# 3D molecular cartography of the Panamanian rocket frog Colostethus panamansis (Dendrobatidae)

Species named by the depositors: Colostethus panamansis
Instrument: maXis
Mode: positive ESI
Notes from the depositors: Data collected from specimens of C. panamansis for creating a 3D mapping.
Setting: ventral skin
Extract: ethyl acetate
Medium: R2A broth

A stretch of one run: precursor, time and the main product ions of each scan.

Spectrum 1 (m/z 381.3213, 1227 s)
Product m/z: 381.3201; 336.2600; 291.1958; 234.1319; 279.1945; 112.0861; 180.1178; 206.1390; 126.1024; 337.2638; 236.1527; 292.1991; 235.1369; 263.1686; 178.1062; 322.2388; 293.2072; 306.2402; 225.1789; 233.1445; 294.1985; 207.1538; 178.1403; 166.0992; 321.0884; 235.1747; 320.2152; 207.1329
Int.: 100; 92; 71; 31; 25; 22; 20; 18; 16; 15; 12; 11; 9; 8; 7; 6; 6; 6; 5; 5; 5; 4; 4; 4; 4; 4; 4; 4

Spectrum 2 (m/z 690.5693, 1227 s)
Product m/z: 549.5374; 550.5428; 551.5547; 280.2922; 226.9746; 311.2907; 239.2556; 547.5250; 95.0944; 552.5597; 237.2454; 216.9369; 97.1092; 158.9744; 123.1283; 281.2919; 313.3035; 137.1435
Int.: 100; 39; 13; 8; 8; 6; 5; 5; 5; 5; 4; 4; 4; 4; 4; 3; 3; 3

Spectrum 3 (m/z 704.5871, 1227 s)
Product m/z: 563.5560; 564.5581; 565.5587; 226.9722; 239.2576; 294.3086; 282.3040; 95.0959; 313.3042
Int.: 100; 48; 12; 12; 7; 6; 5; 4; 3

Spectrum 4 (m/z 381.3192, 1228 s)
Product m/z: 381.3218; 336.2548; 291.1971; 234.1326; 279.1989; 126.1010; 236.1496; 112.0863; 337.2603; 180.1180; 225.1792; 206.1317; 292.2024; 235.1673; 178.0986; 263.1629; 251.1862; 293.2136; 264.1952; 178.1346; 281.1779; 157.1447; 280.1961; 181.1202; 320.2216; 308.2278; 185.0661; 191.0254
Int.: 100; 54; 43; 16; 15; 13; 12; 12; 10; 10; 8; 6; 6; 6; 5; 5; 4; 4; 3; 3; 3; 3; 3; 3; 3; 3; 3; 3

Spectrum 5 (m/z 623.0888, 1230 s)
Product m/z: 623.0895; 540.0544; 478.0310; 558.0648; 394.0063; 476.0356; 456.0317; 416.0087; 414.0161; 331.9831; 541.0625; 351.9903; 329.9900; 458.0233; 479.0316; 352.9759; 353.9909; 287.9728; 289.9691; 269.9600; 559.0676; 373.9962; 269.0093; 291.9643; 250.9383; 392.0125; 477.0363; 290.0333
Int.: 100; 83; 27; 23; 16; 16; 15; 15; 14; 11; 11; 7; 7; 6; 6; 6; 5; 5; 5; 5; 5; 5; 4; 4; 4; 4; 4; 3

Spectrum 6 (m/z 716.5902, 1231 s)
Product m/z: 575.5568; 577.5762; 576.5614; 237.2451; 212.1835; 184.1866; 242.1820; 454.3427; 341.2394; 488.2993; 103.1349; 618.4066; 368.0998; 375.1219; 149.0340; 633.0820; 247.2673; 394.2546; 653.4336; 644.3735; 604.3697; 375.1899; 613.4605; 120.0929; 578.6110; 572.5219; 164.0217; 461.1656
Int.: 100; 37; 28; 14; 12; 11; 11; 11; 10; 10; 9; 9; 9; 8; 8; 8; 8; 8; 8; 8; 7; 7; 7; 7; 7; 7; 7; 7

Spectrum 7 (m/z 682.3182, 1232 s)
Product m/z: 682.3199; 673.2996; 660.3175; 292.1194; 622.0771; 131.0958; 594.2622; 411.4010; 624.0619; 573.7195; 212.1189; 326.1187; 538.5474; 664.7781; 367.2043; 515.2134; 612.9749; 544.2590; 485.7693; 574.7848; 276.1580; 490.7971; 549.7244; 567.4322; 575.0969; 130.0641; 546.9434; 655.7769
Int.: 100; 18; 16; 15; 13; 12; 11; 10; 10; 9; 9; 9; 9; 9; 9; 8; 8; 8; 8; 8; 8; 8; 8; 8; 8; 8; 8; 8

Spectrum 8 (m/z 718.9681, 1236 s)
Product m/z: 718.9628; 575.5452; 652.4363; 602.9091; 710.4667; 622.0881; 577.5784; 169.1140; 576.5590; 578.5870; 594.4175; 517.3275; 547.4454; 621.2894; 648.8176; 488.2802; 212.1776; 379.0302; 498.3296; 505.4651; 625.2469; 670.4178; 350.0066; 621.2595; 653.0901; 397.1868; 561.2687; 567.4160
Int.: 100; 35; 25; 16; 16; 16; 15; 14; 13; 12; 11; 10; 10; 10; 10; 9; 9; 9; 9; 9; 9; 9; 9; 8; 8; 8; 8; 8
